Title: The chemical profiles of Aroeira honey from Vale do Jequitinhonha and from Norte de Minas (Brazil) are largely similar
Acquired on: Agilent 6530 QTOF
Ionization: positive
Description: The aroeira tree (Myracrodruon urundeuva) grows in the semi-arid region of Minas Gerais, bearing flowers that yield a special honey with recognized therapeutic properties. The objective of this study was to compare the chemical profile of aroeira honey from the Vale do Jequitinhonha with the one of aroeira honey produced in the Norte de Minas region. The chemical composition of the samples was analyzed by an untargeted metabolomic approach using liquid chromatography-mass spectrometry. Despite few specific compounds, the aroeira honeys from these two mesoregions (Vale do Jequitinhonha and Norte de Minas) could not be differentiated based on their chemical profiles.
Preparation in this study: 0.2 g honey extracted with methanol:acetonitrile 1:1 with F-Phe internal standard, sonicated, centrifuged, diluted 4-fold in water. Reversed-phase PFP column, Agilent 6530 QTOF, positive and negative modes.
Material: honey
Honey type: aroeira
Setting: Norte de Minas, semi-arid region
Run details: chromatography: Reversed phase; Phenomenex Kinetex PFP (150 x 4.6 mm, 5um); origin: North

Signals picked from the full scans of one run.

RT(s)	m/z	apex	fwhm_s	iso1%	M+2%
526	155.154	3.0e3	14	-	-
526	244.942	1.9e3	119	-	-
526	376.099	1.8e3	7	-	-
526	108.081	1.6e3	27	-	-
527	499.143	3.6e3	5	20	-
527	158.997	1.0e3	4	-	-
527	122.969	1.0e3	5	-	-
528	331.134	1.9e3	8	-	-
528	149.060	1.7e3	3	-	-
528	263.137	1.5e3	6	-	-
528	303.145	1.4e3	11	-	-
528	322.200	1.1e3	3	-	-
528	139.075	1.1e3	4	-	-
528	152.903	1.0e3	19	-	-
528	127.073	1.2e3	10	-	-
528	122.053	1.1e3	3	-	-
528	105.034	1.1e3	9	-	-
528	465.187	1.1e3	8	-	-
528	107.087	1.0e3	7	-	-
529	123.116	2.0e3	6	-	-
529	261.129	1.9e3	23	-	-
529	245.082	1.2e3	5	-	-
529	273.119	1.0e3	4	-	-
529	216.979	1.0e3	5	-	-
529	209.115	3.0e3	8	19	-
529	151.112	1.7e3	4	-	-
529	169.122	1.7e3	4	-	-
529	279.069	1.4e3	3	-	-
529	441.298	1.2e3	9	-	-
529	382.148	1.0e3	7	-	-
530	243.092	2.2e3	4	-	-
530	315.157	2.0e3	14	-	-
530	387.144	1.7e3	5	-	-
530	211.147	1.3e3	4	-	-
530	104.106	1.1e3	5	-	-
530	225.078	1.1e3	4	-	-
530	414.270	2.2e3	11	-	-
530	376.198	1.1e3	3	-	-
531	324.139	1.3e3	5	-	-
531	681.221	1.3e3	5	-	-
531	175.006	1.1e3	4	-	-
531	118.981	3.5e3	7	-	-
531	449.076	2.7e3	4	-	-
531	329.169	2.1e3	10	-	-
531	401.074	2.0e3	5	-	-
531	307.150	1.9e3	7	-	-
531	147.984	1.8e3	7	-	-
531	107.049	1.7e3	5	-	-
531	347.085	1.5e3	11	-	-
531	589.195	1.3e3	5	-	-
531	345.043	1.2e3	13	-	-
531	177.021	1.1e3	5	-	-
531	371.072	1.1e3	8	-	-
531	565.124	1.0e3	3	-	-
531	363.081	9.9e2	5	-	-
532	236.985	4.2e3	5	21	60
532	369.082	4.2e3	4	-	-
532	629.093	4.0e3	3	35	-
532	225.109	2.8e3	11	-	-
532	583.133	2.4e3	4	-	-
532	805.133	2.1e3	4	49	-
532	223.002	2.1e3	9	-	-
532	569.147	2.0e3	3	-	-
532	538.140	2.0e3	3	-	-
532	162.039	2.0e3	4	-	-
532	407.140	1.9e3	4	-	-
532	360.105	1.5e3	7	-	-
532	192.991	1.4e3	3	-	-
532	224.997	1.4e3	6	-	-
532	136.049	1.3e3	5	-	-
532	303.012	1.3e3	7	-	-
532	148.989	1.2e3	9	-	-
532	206.034	1.1e3	5	-	-
532	127.038	1.1e3	5	-	-
532	135.081	1.1e3	8	-	-
532	300.980	4.0e3	7	-	-
532	156.034	3.3e3	5	-	-
532	253.029	3.0e3	6	-	-
532	431.067	2.9e3	4	32	-
532	225.035	2.4e3	6	-	-
532	119.049	2.3e3	4	-	-
532	623.076	2.2e3	5	-	-
532	105.039	2.2e3	7	-	-
532	108.056	2.2e3	7	-	-
532	287.109	2.0e3	13	-	-
532	393.298	2.0e3	9	-	-
532	370.084	1.7e3	4	-	-
532	827.113	1.5e3	4	-	-
532	357.115	1.3e3	4	-	-
532	399.123	1.3e3	8	-	-
532	133.028	1.2e3	4	-	-
532	313.176	1.1e3	4	-	-
532	275.133	1.0e3	5	-	-
532	463.163	1.0e3	4	-	-
532	549.101	9.9e2	3	-	-
533	425.053	4.4e3	5	-	-
533	254.951	3.6e3	4	-	-
533	321.095	1.7e3	4	-	-
533	176.040	1.7e3	4	-	-
533	207.031	1.7e3	7	-	-
533	102.506	1.4e3	5	-	-
533	210.961	1.4e3	6	-	-
533	403.031	1.3e3	4	-	-
533	148.039	1.3e3	6	-	-
533	281.027	1.2e3	4	-	-
533	535.237	2.3e3	4	-	-
533	193.017	2.0e3	6	-	-
533	143.048	1.8e3	4	-	-
533	365.104	1.7e3	6	-	-
533	210.982	1.3e3	5	-	-
533	241.093	1.1e3	6	-	-
533	389.171	1.1e3	6	-	-
533	324.133	1.1e3	10	-	-
533	123.043	1.1e3	5	-	-
534	355.132	1.3e3	5	-	-
534	243.112	1.0e3	5	-	-
534	513.160	1.8e3	4	37	-
534	175.123	1.4e3	4	-	-
534	286.124	1.2e3	3	-	-
535	170.071	1.9e3	6	-	-
535	143.071	1.8e3	5	-	-
535	293.100	4.5e3	5	-	-
535	130.065	4.3e3	5	-	-
535	267.121	3.4e3	4	27	-
535	107.073	3.0e3	49	-	-
535	255.113	1.0e3	12	-	-
536	343.130	1.9e3	4	-	-
536	299.103	2.2e3	8	-	-
536	116.069	1.1e3	5	-	-
536	365.109	1.1e3	7	-	-
537	120.081	3.8e3	5	-	-
537	200.166	2.9e3	5	-	-
537	281.100	1.6e3	7	-	-
537	133.065	1.5e3	5	-	-
537	151.075	1.4e3	7	-	-
537	257.091	1.4e3	3	-	-
538	327.201	3.2e3	4	-	-
538	365.158	1.5e3	5	-	-
538	134.893	1.3e3	16	-	-
538	105.044	1.3e3	7	-	-
539	118.065	3.8e3	5	-	-
539	117.058	3.7e3	8	-	-
539	245.136	2.1e3	6	-	-
539	244.944	1.6e3	7	-	-
539	384.156	1.4e3	5	-	-
539	104.050	1.3e3	5	-	-
539	137.096	1.1e3	6	-	-
539	333.150	1.0e3	5	-	-
539	200.164	3.6e3	8	19	-
539	107.081	3.1e3	3	-	-
539	351.136	2.7e3	4	32	-
539	128.049	2.3e3	4	-	-
539	127.007	1.2e3	5	-	-
539	136.116	1.1e3	5	-	-
540	153.128	4.1e3	5	-	-
540	257.125	2.7e3	5	-	-
540	263.073	1.8e3	4	-	-
540	289.092	1.6e3	6	-	-
540	143.001	1.4e3	5	-	-
540	597.296	1.2e3	3	-	-
540	258.125	1.2e3	3	-	-
540	321.033	1.2e3	3	-	-
540	305.160	1.2e3	5	-	-
540	451.213	3.6e3	5	33	55
540	435.234	2.7e3	2	-	-
540	218.118	1.9e3	6	-	-
540	461.242	1.9e3	3	-	-
540	325.073	1.6e3	4	-	-
540	209.085	1.4e3	3	-	-
540	409.156	1.1e3	3	-	-
541	121.065	3.0e3	4	-	-
541	195.157	2.9e3	4	-	-
541	223.063	1.0e3	6	-	-
541	331.133	1.0e3	8	-	-
541	123.116	1.5e3	8	-	-
541	259.118	1.3e3	4	-	-
541	449.197	1.0e3	3	-	-
542	133.101	1.5e3	6	-	-
542	329.167	9.8e2	4	-	-
542	333.144	3.9e3	6	-	-
542	217.104	1.1e3	16	-	-
542	336.104	1.1e3	3	-	-
543	225.110	2.9e3	7	-	-
543	281.136	1.7e3	3	-	-
543	265.025	1.2e3	11	-	-
543	127.074	1.1e3	10	-	-
543	245.135	2.3e3	5	-	-
543	317.117	1.1e3	4	-	-
544	363.161	2.5e3	4	28	-
544	263.140	1.8e3	5	-	-
544	299.104	2.3e3	5	-	-
545	284.105	1.9e3	3	-	-
545	305.153	1.4e3	8	-	-
545	276.160	1.2e3	5	-	-
545	285.123	4.4e3	3	-	-
545	275.145	2.5e3	6	-	-
545	381.144	2.4e3	29	-	-
545	267.119	2.2e3	6	-	-
545	111.043	1.0e3	8	-	-
546	149.096	1.4e3	7	-	-
